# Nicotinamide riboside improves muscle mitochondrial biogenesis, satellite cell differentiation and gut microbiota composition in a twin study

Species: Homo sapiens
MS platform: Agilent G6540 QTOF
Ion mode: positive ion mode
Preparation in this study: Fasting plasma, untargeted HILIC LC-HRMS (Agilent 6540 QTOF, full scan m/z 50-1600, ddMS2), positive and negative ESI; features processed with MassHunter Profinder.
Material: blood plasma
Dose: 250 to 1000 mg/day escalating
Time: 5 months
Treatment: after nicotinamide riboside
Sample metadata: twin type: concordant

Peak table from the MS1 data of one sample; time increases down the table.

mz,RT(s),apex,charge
140.068,316,1.8e3,-
512.415,316,1.2e3,-
295.211,316,6.3e2,-
195.185,316,4.9e2,-
237.232,316,4.6e2,-
587.543,316,3.9e2,-
223.216,316,3.8e2,-
416.143,317,5.0e2,-
376.313,317,4.7e2,-
360.123,317,4.6e2,-
251.150,317,4.1e2,-
226.190,317,3.8e2,-
185.101,317,3.8e2,-
212.145,317,8.5e2,-
239.147,317,6.7e2,-
672.521,317,3.8e2,-
585.467,317,3.7e2,-
288.289,318,1.2e3,-
559.519,318,5.8e2,-
569.379,318,4.1e2,-
150.113,318,6.9e2,-
496.419,319,1.2e3,-
266.224,319,5.8e2,-
123.044,320,2.0e3,-
501.197,320,1.5e3,-
147.044,320,9.9e2,-
376.301,320,8.4e2,-
119.049,320,7.0e2,-
599.233,320,6.6e2,1
308.291,320,5.6e2,-
227.178,320,5.1e2,-
375.097,320,4.9e2,-
334.137,320,4.7e2,-
572.233,320,3.8e2,-
210.160,320,3.8e2,-
359.124,320,1.8e3,-
416.146,320,1.3e3,-
406.328,320,1.2e3,-
222.034,320,7.5e2,-
472.168,320,6.7e2,-
